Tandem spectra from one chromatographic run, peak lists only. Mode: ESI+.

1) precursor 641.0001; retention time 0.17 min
602.0180 = 100 | 539.9982 = 65 | 338.8801 = 60 | 173.1004 = 58 | 120.0873 = 58
538.0076 = 56 | 603.0290 = 51 | 622.0237 = 51 | 518.0046 = 48 | 187.9988 = 45
107.9648 = 43 | 361.3203 = 43 | 599.2284 = 43 | 391.1591 = 42 | 578.0582 = 42
332.9951 = 41 | 605.7188 = 41 | 290.9327 = 40 | 329.0018 = 39 | 233.9655 = 38
454.1931 = 38 | 490.7905 = 38

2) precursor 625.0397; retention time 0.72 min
622.0280 = 100 | 623.0314 = 42 | 540.0043 = 15 | 477.9887 = 8 | 558.0148 = 5
455.9857 = 5 | 541.0101 = 5 | 393.9710 = 4 | 475.9903 = 3 | 415.9730 = 3
413.9750 = 3 | 289.9421 = 2 | 351.9611 = 2

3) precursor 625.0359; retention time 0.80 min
622.0284 = 100 | 623.0302 = 36 | 540.0054 = 17 | 477.9885 = 7 | 393.9701 = 5
558.0173 = 5 | 455.9853 = 4 | 475.9917 = 4 | 541.0087 = 3 | 415.9709 = 3
413.9773 = 3 | 351.9592 = 2 | 559.0195 = 2

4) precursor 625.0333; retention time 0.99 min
622.0288 = 100 | 623.0317 = 34 | 540.0059 = 15 | 477.9883 = 7 | 558.0153 = 5
475.9923 = 5 | 393.9722 = 4 | 455.9859 = 4 | 541.0092 = 3 | 415.9727 = 3
413.9763 = 3 | 351.9624 = 2

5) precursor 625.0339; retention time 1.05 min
622.0278 = 100 | 623.0304 = 37 | 540.0049 = 18 | 477.9885 = 9 | 558.0140 = 6
393.9684 = 5 | 475.9926 = 5 | 541.0071 = 4 | 455.9859 = 4 | 331.9527 = 3
413.9771 = 3 | 351.9597 = 3 | 269.9379 = 2 | 415.9721 = 2 | 478.9852 = 2
289.9443 = 2

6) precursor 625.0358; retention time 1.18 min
622.0281 = 100 | 623.0309 = 36 | 540.0055 = 14 | 477.9885 = 8 | 393.9701 = 6
558.0165 = 5 | 455.9876 = 4 | 475.9927 = 4 | 415.9716 = 3 | 331.9536 = 3
541.0081 = 3 | 413.9766 = 2 | 478.9915 = 2

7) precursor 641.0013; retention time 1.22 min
602.0226 = 100 | 505.4328 = 62 | 595.6127 = 43 | 422.8518 = 42 | 298.9907 = 40
186.9670 = 38 | 328.9548 = 37 | 235.1652 = 36 | 291.9644 = 36 | 307.9644 = 36
427.9858 = 35 | 619.0020 = 35 | 491.3675 = 34 | 614.4350 = 34 | 455.9955 = 33
442.8917 = 33 | 412.9513 = 31 | 548.2098 = 31 | 626.7327 = 31 | 330.1097 = 30
332.9913 = 30 | 406.8691 = 30

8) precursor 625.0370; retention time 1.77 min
622.0285 = 100 | 623.0306 = 36 | 540.0060 = 15 | 477.9886 = 6 | 558.0152 = 6
475.9940 = 4 | 393.9709 = 4 | 541.0082 = 4 | 455.9873 = 4 | 415.9720 = 4
413.9774 = 3 | 559.0172 = 2 | 331.9532 = 2 | 478.9850 = 2

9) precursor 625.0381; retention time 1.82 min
622.0283 = 100 | 623.0314 = 38 | 540.0057 = 16 | 477.9894 = 7 | 393.9694 = 5
455.9862 = 4 | 558.0157 = 4 | 541.0089 = 4 | 475.9924 = 4 | 413.9792 = 3
331.9544 = 3 | 415.9709 = 2

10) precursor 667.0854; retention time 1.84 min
622.0289 = 100 | 623.0305 = 19 | 540.0059 = 10 | 477.9908 = 4 | 558.0223 = 3
475.9955 = 3 | 624.0249 = 2

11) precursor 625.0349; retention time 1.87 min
622.0283 = 100 | 623.0308 = 33 | 540.0051 = 14 | 477.9886 = 7 | 558.0166 = 6
475.9924 = 4 | 393.9709 = 4 | 541.0068 = 4 | 331.9534 = 3 | 455.9868 = 3
415.9733 = 2 | 351.9567 = 2

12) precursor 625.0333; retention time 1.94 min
622.0283 = 100 | 623.0314 = 38 | 540.0051 = 16 | 477.9895 = 8 | 558.0155 = 5
541.0062 = 5 | 475.9919 = 4 | 393.9702 = 4 | 455.9871 = 4 | 331.9531 = 3
413.9755 = 3 | 415.9733 = 3 | 351.9601 = 2 | 289.9449 = 2

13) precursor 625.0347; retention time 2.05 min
622.0282 = 100 | 623.0308 = 34 | 540.0067 = 15 | 558.0142 = 6 | 477.9887 = 6
393.9697 = 4 | 475.9914 = 4 | 455.9866 = 3 | 541.0056 = 3 | 413.9770 = 3
478.9917 = 3 | 331.9521 = 3 | 351.9577 = 2 | 415.9708 = 2

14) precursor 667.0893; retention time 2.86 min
622.0280 = 100 | 623.0286 = 20 | 540.0079 = 10 | 624.0373 = 8 | 558.0359 = 5
621.9040 = 5 | 479.9191 = 4 | 206.9669 = 4 | 298.0083 = 4 | 519.3024 = 4
226.9633 = 3 | 620.7443 = 3 | 623.1541 = 3 | 625.0246 = 3 | 456.4796 = 3
582.7615 = 3 | 602.0183 = 3 | 488.8366 = 3 | 540.1492 = 3 | 494.0197 = 3
414.9549 = 3 | 132.9899 = 3

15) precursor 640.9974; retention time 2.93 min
602.0258 = 100 | 582.0145 = 38 | 603.0150 = 27 | 439.9926 = 20 | 284.9362 = 20
527.3160 = 20 | 631.7346 = 20 | 423.2852 = 19 | 517.9912 = 19 | 353.9583 = 19
355.1787 = 18 | 455.9784 = 18 | 352.9528 = 18 | 378.8011 = 18 | 284.1729 = 18
338.9934 = 18 | 532.0427 = 17 | 214.9189 = 17 | 605.0873 = 17 | 420.8589 = 17
188.0068 = 16 | 308.9944 = 15

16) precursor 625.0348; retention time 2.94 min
622.0287 = 100 | 623.0299 = 34 | 540.0066 = 15 | 477.9894 = 6 | 541.0086 = 5
393.9705 = 5 | 558.0166 = 4 | 455.9869 = 4 | 475.9943 = 3 | 413.9777 = 3
415.9724 = 3 | 289.9431 = 3 | 331.9521 = 2

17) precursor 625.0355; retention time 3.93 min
622.0291 = 100 | 623.0317 = 35 | 540.0067 = 14 | 477.9882 = 7 | 393.9694 = 6
558.0185 = 4 | 475.9920 = 4 | 413.9761 = 3 | 541.0097 = 3 | 455.9887 = 3
331.9528 = 2 | 351.9600 = 2 | 559.0201 = 2

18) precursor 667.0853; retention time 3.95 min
622.0275 = 100 | 623.0304 = 22 | 540.0088 = 11 | 624.0421 = 6 | 393.9572 = 5
558.0154 = 4 | 520.0095 = 4 | 475.9826 = 4 | 355.7111 = 3 | 477.9832 = 3
621.8670 = 3 | 598.0024 = 3 | 161.0573 = 3 | 433.3578 = 3 | 173.0899 = 3
168.0099 = 3 | 319.1700 = 3 | 291.9422 = 2 | 602.0055 = 2 | 607.3099 = 2
621.5967 = 2 | 140.9563 = 2

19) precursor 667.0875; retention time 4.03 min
622.0283 = 100 | 623.0322 = 20 | 540.0123 = 12 | 624.0228 = 4 | 541.0109 = 4
559.4578 = 4 | 477.9907 = 3 | 455.9915 = 3 | 622.1346 = 3 | 509.9846 = 2
329.9630 = 2 | 423.9361 = 2 | 475.9867 = 2 | 436.8000 = 2 | 227.9139 = 2
457.9809 = 2 | 565.1721 = 2 | 472.8376 = 2 | 328.8684 = 2 | 416.9464 = 2
626.0761 = 2 | 158.9674 = 2

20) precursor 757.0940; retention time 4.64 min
644.0126 = 100 | 136.0707 = 33 | 645.0176 = 20 | 512.4119 = 17 | 680.7166 = 15
528.2573 = 15 | 120.0351 = 14 | 137.0768 = 13 | 443.3941 = 13 | 200.9533 = 13
154.0823 = 12 | 541.1249 = 12 | 139.0485 = 12 | 306.8804 = 11 | 229.0770 = 11
518.7954 = 11 | 289.1483 = 11 | 532.7312 = 11 | 486.9880 = 10 | 646.0175 = 10
664.8235 = 10 | 755.3347 = 10

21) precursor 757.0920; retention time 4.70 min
644.0072 = 100 | 645.0182 = 49 | 136.0760 = 28 | 137.0808 = 18 | 627.4001 = 12
172.1012 = 12 | 456.5011 = 12 | 720.8759 = 11 | 404.9387 = 11 | 396.6915 = 11
201.0520 = 10 | 163.0264 = 10 | 563.5096 = 10 | 453.9856 = 10 | 601.9229 = 10
439.1093 = 10 | 442.0096 = 10 | 686.9400 = 10 | 655.3737 = 9 | 340.9879 = 9
509.9487 = 9 | 493.7328 = 9

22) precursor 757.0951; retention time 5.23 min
644.0065 = 100 | 645.0103 = 27 | 132.9923 = 15 | 574.9651 = 14 | 622.0208 = 13
136.0720 = 13 | 464.8950 = 12 | 641.0138 = 12 | 548.9647 = 11 | 656.8048 = 10
376.8422 = 10 | 392.1036 = 10 | 429.1963 = 10 | 401.0195 = 10 | 431.1343 = 10
688.6921 = 10 | 730.9357 = 9 | 428.8133 = 9 | 444.1565 = 9 | 645.6077 = 9
268.8936 = 9 | 701.8608 = 9

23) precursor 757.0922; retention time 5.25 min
644.0096 = 100 | 645.0049 = 30 | 136.0712 = 20 | 175.1047 = 12 | 306.8525 = 12
173.0821 = 10 | 156.9534 = 9 | 390.8957 = 9 | 540.0048 = 9 | 580.6423 = 9
331.2089 = 9 | 352.9455 = 9 | 455.9872 = 9 | 178.1114 = 9 | 321.1124 = 9
550.8900 = 9 | 101.0571 = 8 | 449.9827 = 8 | 608.5061 = 8 | 385.9078 = 8
560.8696 = 8 | 154.0847 = 8

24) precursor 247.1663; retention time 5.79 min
124.0867 = 100 | 148.0878 = 44 | 107.0649 = 23 | 84.0663 = 19 | 149.0825 = 18
132.9785 = 16 | 172.1038 = 16 | 170.0512 = 15 | 188.0915 = 14 | 130.0827 = 13
136.0731 = 13 | 143.0959 = 13 | 174.9074 = 13 | 207.1530 = 13 | 212.1503 = 13
146.9988 = 12 | 168.0140 = 12 | 205.9757 = 12 | 101.0591 = 12 | 224.0406 = 12
197.0437 = 11 | 124.0477 = 11

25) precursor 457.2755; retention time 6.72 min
457.2763 = 100 | 172.0959 = 22 | 256.8705 = 12 | 262.8734 = 11 | 280.9614 = 11
310.1525 = 10 | 130.0850 = 10 | 136.9279 = 10 | 229.0980 = 10 | 379.2929 = 10
407.1461 = 10 | 127.0686 = 10 | 417.8423 = 10 | 120.0830 = 9 | 164.9256 = 9
253.0388 = 9 | 455.3294 = 9 | 342.2483 = 9 | 188.0397 = 9 | 273.1714 = 9
313.1675 = 9 | 396.2678 = 9

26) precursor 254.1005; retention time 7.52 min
87.0466 = 100 | 172.0981 = 49 | 236.1442 = 36 | 88.0499 = 17 | 141.0720 = 14
194.0973 = 14 | 237.1472 = 14 | 213.0403 = 13 | 112.0771 = 13 | 173.1025 = 13
88.0779 = 12 | 101.9545 = 12 | 157.0705 = 12 | 131.0664 = 11 | 222.1193 = 11
249.9301 = 10 | 196.1071 = 10 | 214.1473 = 10 | 213.1215 = 10 | 101.0591 = 10
220.1186 = 10 | 169.0956 = 9

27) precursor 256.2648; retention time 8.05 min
120.0806 = 100 | 254.1898 = 80 | 170.0970 = 29 | 196.1139 = 25 | 121.0834 = 22
197.1161 = 16 | 172.0964 = 15 | 112.0785 = 14 | 134.0971 = 12 | 135.1041 = 11
173.1016 = 11 | 107.0843 = 11 | 87.0437 = 10 | 212.1437 = 9 | 211.1337 = 9
171.1001 = 8 | 143.0854 = 7 | 88.0488 = 6 | 213.1510 = 6 | 93.0604 = 6
101.0591 = 5 | 108.0888 = 5

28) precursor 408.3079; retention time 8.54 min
250.1770 = 100 | 164.1081 = 35 | 266.1714 = 29 | 178.1221 = 27 | 108.0447 = 22
136.0723 = 20 | 221.1752 = 20 | 251.1749 = 18 | 94.0264 = 18 | 206.1486 = 17
81.0195 = 13 | 192.1371 = 12 | 248.1582 = 12 | 150.0899 = 11 | 267.1721 = 10
250.2663 = 10 | 137.0857 = 10 | 95.0340 = 9 | 208.9709 = 9 | 151.1015 = 8
165.1067 = 8 | 95.0918 = 8

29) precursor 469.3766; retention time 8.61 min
469.3779 = 100 | 287.1734 = 53 | 172.0977 = 22 | 288.1768 = 18 | 223.0653 = 13
200.1338 = 12 | 287.1400 = 12 | 190.1720 = 11 | 194.9226 = 11 | 466.5377 = 11
122.9782 = 11 | 165.0889 = 10 | 243.0101 = 10 | 467.5431 = 10 | 275.2617 = 10
287.7163 = 10 | 137.0953 = 9 | 86.0575 = 9 | 254.0980 = 9 | 227.8207 = 9
289.1784 = 9 | 425.1728 = 9

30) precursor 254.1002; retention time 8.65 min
87.0448 = 100 | 172.0978 = 98 | 112.0757 = 43 | 180.0850 = 22 | 120.0854 = 20
173.0990 = 19 | 170.0782 = 13 | 88.0465 = 13 | 165.1349 = 13 | 145.0766 = 13
89.0489 = 12 | 132.9624 = 12 | 115.9619 = 12 | 80.9492 = 12 | 196.1185 = 12
158.0844 = 11 | 86.0575 = 11 | 102.0910 = 11 | 153.0745 = 11 | 183.0727 = 11
214.1231 = 11 | 144.0608 = 10

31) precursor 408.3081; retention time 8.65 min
250.1765 = 100 | 178.1187 = 34 | 206.1507 = 22 | 164.1044 = 22 | 94.0269 = 14
192.1376 = 13 | 266.1707 = 13 | 221.1753 = 13 | 251.1795 = 12 | 108.0433 = 12
95.0347 = 10 | 151.0936 = 9 | 150.0877 = 8 | 248.1604 = 7 | 222.1837 = 7
179.1257 = 6 | 152.0701 = 5 | 165.1127 = 5 | 122.0571 = 4 | 206.1168 = 4
136.0764 = 4 | 220.1714 = 4

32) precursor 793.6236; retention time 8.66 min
221.1748 = 100 | 250.1789 = 81 | 266.1729 = 23 | 251.1813 = 20 | 362.3022 = 15
206.1531 = 14 | 222.1782 = 12 | 178.1192 = 10 | 136.0709 = 10 | 192.1379 = 8
248.1627 = 7 | 220.1696 = 7 | 408.3076 = 7 | 267.1768 = 6 | 164.1041 = 5
165.1113 = 5 | 363.3051 = 5 | 94.0251 = 5 | 179.1257 = 4 | 249.1675 = 4
151.1016 = 4 | 150.0920 = 4

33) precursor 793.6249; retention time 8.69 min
250.1774 = 100 | 221.1756 = 80 | 266.1763 = 50 | 206.1535 = 33 | 222.1770 = 32
146.0906 = 23 | 362.3006 = 22 | 248.1624 = 21 | 408.3143 = 21 | 251.1794 = 21
116.0818 = 19 | 179.1210 = 18 | 178.1164 = 17 | 249.1696 = 17 | 331.1472 = 16
653.3489 = 16 | 89.0601 = 15 | 493.3304 = 15 | 125.0305 = 14 | 177.1071 = 14
81.0208 = 13 | 279.1380 = 13

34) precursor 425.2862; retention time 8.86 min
425.2851 = 100 | 173.1076 = 14 | 242.2821 = 13 | 254.2578 = 11 | 207.0299 = 11
115.0794 = 10 | 185.8920 = 9 | 202.0314 = 9 | 281.1047 = 9 | 136.9442 = 8
254.1017 = 8 | 164.9204 = 8 | 283.1317 = 8 | 303.1477 = 8 | 101.0611 = 7
154.9844 = 7 | 240.2661 = 7 | 172.0962 = 7 | 184.8878 = 7 | 405.1587 = 7
139.1305 = 7 | 316.1157 = 7

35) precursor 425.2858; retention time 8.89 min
425.2872 = 100 | 254.1048 = 21 | 207.1300 = 14 | 365.1890 = 13 | 163.0060 = 12
380.4049 = 12 | 123.0819 = 12 | 423.2761 = 11 | 166.9924 = 11 | 167.1286 = 11
242.8429 = 10 | 295.1870 = 10 | 301.1708 = 10 | 151.1105 = 10 | 166.1277 = 10
242.2808 = 10 | 357.3591 = 10 | 185.0959 = 9 | 256.1033 = 9 | 268.1115 = 9
341.1016 = 9 | 242.1402 = 9

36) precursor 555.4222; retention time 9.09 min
555.4235 = 100 | 96.9230 = 10 | 217.0344 = 10 | 349.2759 = 9 | 242.8523 = 8
111.0564 = 8 | 119.0460 = 8 | 343.0800 = 8 | 91.0545 = 7 | 184.8888 = 7
284.8270 = 7 | 552.6271 = 7 | 223.0388 = 7 | 270.9250 = 7 | 375.2612 = 7
393.1946 = 7 | 257.0521 = 6 | 521.5794 = 6 | 90.9748 = 6 | 189.0169 = 6
226.9634 = 6 | 255.1048 = 6

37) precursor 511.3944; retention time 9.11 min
511.3961 = 100 | 469.3757 = 11 | 186.1167 = 6 | 170.0327 = 5 | 430.2758 = 5
253.0166 = 5 | 442.8038 = 5 | 101.0571 = 5 | 173.1030 = 5 | 200.1227 = 5
236.0960 = 5 | 119.0850 = 5 | 170.0794 = 4 | 255.0573 = 4 | 282.1279 = 4
315.1760 = 4 | 322.1749 = 4 | 172.0971 = 4 | 172.9199 = 4 | 243.1156 = 4
133.0839 = 4 | 255.1748 = 4

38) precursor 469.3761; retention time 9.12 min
467.3697 = 100 | 172.0981 = 25 | 469.3770 = 21 | 240.0841 = 14 | 287.1727 = 14
268.1180 = 9 | 231.1035 = 9 | 466.5237 = 8 | 300.1400 = 8 | 139.1117 = 8
155.0487 = 8 | 139.0484 = 8 | 83.0847 = 8 | 162.9131 = 8 | 99.0406 = 7
314.2943 = 7 | 325.1328 = 7 | 439.8467 = 7 | 206.0412 = 6 | 359.1880 = 6
467.1651 = 6 | 190.1036 = 6

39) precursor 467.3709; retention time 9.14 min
467.3699 = 100 | 287.1720 = 14 | 172.0975 = 10 | 240.0891 = 6 | 98.9892 = 6
280.0656 = 5 | 136.0870 = 5 | 168.0063 = 5 | 184.8877 = 5 | 183.2046 = 4
186.1140 = 4 | 325.2082 = 4 | 423.2526 = 4 | 208.2188 = 4 | 287.1402 = 4
165.1171 = 4 | 186.9507 = 4 | 338.1082 = 4 | 161.0295 = 4 | 167.0387 = 4
190.9049 = 4 | 82.9434 = 4

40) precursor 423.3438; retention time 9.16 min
423.3427 = 100 | 172.0974 = 22 | 95.0491 = 11 | 171.1362 = 10 | 259.1473 = 9
327.1650 = 9 | 367.1405 = 9 | 184.8876 = 9 | 284.8151 = 8 | 254.1041 = 8
392.3355 = 8 | 395.0061 = 8 | 281.1379 = 8 | 126.1245 = 8 | 149.0669 = 8
157.0156 = 8 | 303.1802 = 8 | 169.0024 = 7 | 229.1551 = 7 | 125.0928 = 7
378.1667 = 7 | 185.0066 = 7

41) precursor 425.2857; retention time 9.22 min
425.2857 = 100 | 423.3476 = 18 | 366.1925 = 16 | 172.0981 = 15 | 360.2071 = 11
216.0513 = 11 | 139.0414 = 10 | 254.1017 = 10 | 124.9372 = 10 | 143.9843 = 9
121.9661 = 9 | 132.0652 = 9 | 341.1938 = 9 | 320.3360 = 9 | 168.9016 = 9
285.1390 = 9 | 227.0591 = 9 | 229.1370 = 8 | 281.0645 = 8 | 281.1945 = 8
170.9961 = 8 | 173.1016 = 8

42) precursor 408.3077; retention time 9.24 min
250.1792 = 100 | 206.1479 = 54 | 178.1191 = 28 | 192.1375 = 23 | 94.0297 = 23
406.1956 = 21 | 122.0552 = 19 | 136.0724 = 18 | 86.0630 = 18 | 121.1002 = 17
291.1595 = 16 | 343.2159 = 16 | 255.1968 = 16 | 138.9920 = 15 | 267.1732 = 15
178.0997 = 15 | 187.0864 = 15 | 214.2482 = 15 | 148.1119 = 15 | 171.0789 = 14
172.0986 = 14 | 150.0881 = 14

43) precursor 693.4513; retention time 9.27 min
693.4506 = 100 | 505.3496 = 22 | 211.0916 = 17 | 437.2122 = 10 | 691.4401 = 8
125.0946 = 8 | 171.0997 = 7 | 117.0972 = 7 | 506.3463 = 7 | 251.1980 = 7
284.8124 = 7 | 507.3561 = 6 | 124.0780 = 5 | 139.1304 = 5 | 102.0687 = 5
310.1311 = 5 | 176.1346 = 5 | 311.1894 = 5 | 670.9471 = 5 | 233.1766 = 4
133.0861 = 4 | 448.9537 = 4

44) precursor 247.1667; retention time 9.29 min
124.0873 = 100 | 148.0880 = 18 | 125.0908 = 12 | 165.1133 = 7 | 130.0878 = 6
107.0587 = 5 | 149.0910 = 5 | 87.0457 = 4 | 172.0946 = 4 | 186.1123 = 4
101.0600 = 4 | 108.0638 = 3 | 190.0623 = 3 | 102.0668 = 3 | 88.0778 = 3
147.0830 = 3 | 163.0918 = 3 | 220.1087 = 2 | 97.0776 = 2 | 123.0950 = 2
146.0648 = 2 | 78.0421 = 2

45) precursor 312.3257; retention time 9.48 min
312.3257 = 100 | 172.0966 = 17 | 181.0741 = 14 | 173.0742 = 12 | 94.0670 = 12
131.0641 = 12 | 183.1050 = 12 | 197.9488 = 12 | 114.0898 = 11 | 164.1629 = 11
102.0918 = 11 | 121.0719 = 10 | 159.1052 = 10 | 230.1433 = 10 | 148.0250 = 10
188.0887 = 10 | 213.1168 = 9 | 214.0978 = 9 | 153.0892 = 9 | 105.0776 = 9
145.1389 = 9 | 259.0792 = 9

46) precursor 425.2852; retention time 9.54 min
425.2862 = 100 | 172.0974 = 18 | 137.1373 = 12 | 119.0915 = 11 | 157.0205 = 11
87.0471 = 10 | 297.2502 = 10 | 313.1383 = 10 | 175.0046 = 10 | 133.0954 = 9
178.0927 = 9 | 281.1379 = 9 | 423.2486 = 9 | 254.0966 = 9 | 203.1320 = 9
405.3385 = 9 | 127.9845 = 9 | 287.1252 = 9 | 127.0887 = 8 | 167.0104 = 8
212.0170 = 8 | 240.0748 = 8

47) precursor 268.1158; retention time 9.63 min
101.0607 = 100 | 87.0434 = 37 | 186.1130 = 27 | 172.0966 = 24 | 88.0470 = 19
126.0888 = 17 | 98.9837 = 14 | 102.0627 = 13 | 148.0854 = 13 | 101.0818 = 12
225.1553 = 11 | 164.1094 = 10 | 100.0761 = 9 | 134.0857 = 9 | 95.0840 = 9
187.1001 = 9 | 143.0618 = 9 | 160.0948 = 8 | 113.0816 = 8 | 159.1553 = 8
121.0697 = 8 | 214.2083 = 8

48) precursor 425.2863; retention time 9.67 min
425.2839 = 100 | 173.1032 = 16 | 171.1142 = 9 | 333.0891 = 9 | 172.0998 = 8
279.1312 = 8 | 211.0829 = 8 | 158.0961 = 8 | 183.0726 = 8 | 323.0852 = 8
265.1602 = 8 | 239.0930 = 8 | 242.0750 = 7 | 299.1830 = 7 | 186.1196 = 7
225.1517 = 7 | 151.0395 = 7 | 174.9861 = 7 | 259.0159 = 7 | 147.0131 = 7
233.0751 = 7 | 187.1082 = 6

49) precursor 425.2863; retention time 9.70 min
425.2859 = 100 | 142.0868 = 11 | 254.0951 = 10 | 215.0938 = 9 | 214.1847 = 8
186.1196 = 8 | 366.2457 = 8 | 161.0547 = 7 | 173.0140 = 7 | 185.9841 = 7
213.0862 = 7 | 285.2934 = 7 | 377.3474 = 7 | 340.1327 = 7 | 423.1705 = 7
317.1131 = 7 | 110.1009 = 7 | 135.0637 = 7 | 172.0951 = 6 | 183.1345 = 6
189.0988 = 6 | 175.0046 = 6

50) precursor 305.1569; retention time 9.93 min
305.1560 = 100 | 216.1538 = 14 | 200.8743 = 12 | 164.0942 = 12 | 94.0690 = 11
107.0536 = 11 | 205.0094 = 10 | 148.1145 = 9 | 220.1236 = 9 | 229.2063 = 9
134.0582 = 9 | 182.0761 = 9 | 87.0434 = 8 | 272.2356 = 8 | 136.0408 = 8
152.0603 = 8 | 193.0729 = 8 | 201.1618 = 8 | 219.0247 = 8 | 184.8876 = 8
193.1558 = 8 | 213.0982 = 8

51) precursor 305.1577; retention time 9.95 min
305.1558 = 100 | 303.1398 = 22 | 81.0691 = 13 | 193.0839 = 11 | 153.0031 = 10
289.1819 = 10 | 156.0976 = 10 | 224.0761 = 9 | 145.0598 = 8 | 232.1170 = 8
184.1044 = 8 | 134.0927 = 8 | 136.0706 = 8 | 140.0489 = 8 | 252.1128 = 8
106.0622 = 8 | 119.0871 = 8 | 172.1286 = 8 | 189.0988 = 8 | 249.0882 = 7
164.1476 = 7 | 212.1009 = 7

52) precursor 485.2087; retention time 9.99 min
172.0961 = 100 | 254.1005 = 64 | 173.0998 = 24 | 186.1161 = 15 | 194.0786 = 14
87.0483 = 14 | 483.3915 = 11 | 101.0731 = 11 | 255.1072 = 11 | 111.0480 = 11
483.3777 = 10 | 212.1415 = 9 | 109.0790 = 9 | 275.0574 = 8 | 195.1282 = 8
220.0882 = 8 | 177.1548 = 7 | 314.1426 = 7 | 171.0089 = 7 | 419.3553 = 7
316.0307 = 6 | 482.3001 = 6

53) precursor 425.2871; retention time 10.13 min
425.2863 = 100 | 172.0967 = 25 | 87.0434 = 19 | 171.1051 = 12 | 423.3241 = 11
144.1752 = 11 | 213.0896 = 11 | 101.0731 = 11 | 283.1952 = 11 | 257.0425 = 10
210.1886 = 10 | 115.0538 = 9 | 256.8226 = 9 | 146.0746 = 9 | 231.0793 = 9
335.1754 = 9 | 173.1015 = 9 | 378.2519 = 9 | 156.1002 = 9 | 328.1224 = 9
341.1199 = 8 | 139.0883 = 8

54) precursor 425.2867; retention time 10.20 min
425.2874 = 100 | 172.0929 = 16 | 423.3352 = 15 | 255.0952 = 14 | 296.1543 = 12
114.0940 = 11 | 128.0768 = 9 | 222.0332 = 9 | 182.0814 = 9 | 113.1001 = 9
193.1150 = 9 | 137.1279 = 9 | 398.1021 = 9 | 187.1219 = 8 | 259.1696 = 8
326.1840 = 8 | 90.9757 = 8 | 156.1001 = 8 | 186.1115 = 8 | 243.0535 = 8
151.0152 = 8 | 279.0966 = 8

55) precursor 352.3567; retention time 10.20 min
352.3563 = 100 | 217.1192 = 11 | 87.0436 = 11 | 216.0571 = 11 | 148.0912 = 10
252.0939 = 10 | 312.9351 = 10 | 86.0981 = 10 | 214.0832 = 9 | 109.0769 = 9
207.1213 = 8 | 147.1144 = 8 | 269.1508 = 8 | 167.0771 = 8 | 231.1427 = 8
153.1261 = 7 | 226.2270 = 7 | 110.0738 = 7 | 196.0986 = 7 | 224.1505 = 7
271.1344 = 7 | 184.0289 = 7

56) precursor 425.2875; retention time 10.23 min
425.2857 = 100 | 172.0961 = 15 | 186.1143 = 8 | 89.0489 = 7 | 422.3285 = 7
82.9506 = 7 | 423.2698 = 6 | 178.1033 = 6 | 184.9011 = 6 | 226.2151 = 6
160.0596 = 6 | 175.0756 = 5 | 239.1669 = 5 | 105.0735 = 5 | 257.2111 = 5
271.1541 = 5 | 174.0984 = 5 | 195.1142 = 5 | 152.0651 = 5 | 195.0809 = 4
115.0751 = 4 | 255.0996 = 4

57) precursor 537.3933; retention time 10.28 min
537.3965 = 100 | 175.0163 = 73 | 535.3220 = 37 | 443.2098 = 14 | 95.0996 = 14
215.1522 = 14 | 411.2038 = 14 | 87.0471 = 13 | 495.3951 = 13 | 223.1991 = 13
479.3097 = 13 | 266.1229 = 12 | 357.2239 = 12 | 369.2092 = 12 | 359.0298 = 10
307.1102 = 10 | 249.0758 = 10 | 278.0927 = 10 | 101.0591 = 10 | 299.0699 = 10
194.0808 = 10 | 213.1186 = 10

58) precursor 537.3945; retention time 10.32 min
537.3922 = 100 | 175.0155 = 52 | 535.3239 = 37 | 285.0115 = 13 | 417.4439 = 13
267.1779 = 12 | 126.0352 = 12 | 163.1100 = 12 | 322.2141 = 12 | 176.0240 = 11
343.3193 = 11 | 85.1121 = 11 | 267.2332 = 11 | 431.3941 = 10 | 310.0718 = 10
275.1497 = 9 | 230.9614 = 9 | 121.1003 = 9 | 214.0803 = 9 | 226.1942 = 9
155.0635 = 9 | 289.1245 = 9

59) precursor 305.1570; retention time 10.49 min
305.1574 = 100 | 303.1413 = 21 | 144.0726 = 15 | 95.0841 = 14 | 216.0893 = 14
77.0494 = 13 | 192.1100 = 13 | 224.1446 = 13 | 170.0560 = 13 | 262.1248 = 12
158.9974 = 11 | 133.0722 = 11 | 140.0842 = 10 | 162.0732 = 10 | 175.0835 = 10
191.1220 = 10 | 109.0666 = 10 | 257.0456 = 9 | 117.9055 = 9 | 138.9055 = 9
189.0934 = 9 | 230.1162 = 9

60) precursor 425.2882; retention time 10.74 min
425.2861 = 100 | 172.0964 = 16 | 255.1076 = 11 | 88.0480 = 9 | 274.1054 = 8
87.0456 = 8 | 91.0564 = 8 | 109.1019 = 7 | 173.1135 = 7 | 266.0614 = 7
158.0813 = 7 | 254.0962 = 7 | 178.1380 = 7 | 90.9805 = 6 | 244.1709 = 6
197.0325 = 6 | 266.1360 = 6 | 354.1867 = 6 | 423.2275 = 6 | 301.0951 = 6
209.0746 = 6 | 419.8361 = 6

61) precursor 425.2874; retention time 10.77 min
425.2876 = 100 | 173.1061 = 10 | 172.0950 = 8 | 423.3815 = 7 | 254.1034 = 6
253.1116 = 6 | 115.0986 = 6 | 239.1670 = 6 | 158.0938 = 6 | 89.0508 = 5
185.0310 = 5 | 346.1286 = 5 | 186.1144 = 5 | 255.1050 = 5 | 423.1300 = 5
423.2780 = 5 | 191.0726 = 4 | 228.1151 = 4 | 334.1862 = 4 | 174.1011 = 4
283.1251 = 4 | 365.1739 = 4

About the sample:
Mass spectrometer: maXis
Run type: blank
Method: C18 reversed phase, positive mode, LC-MS/MS, maXis Impact
Project: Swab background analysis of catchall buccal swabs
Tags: Swab background
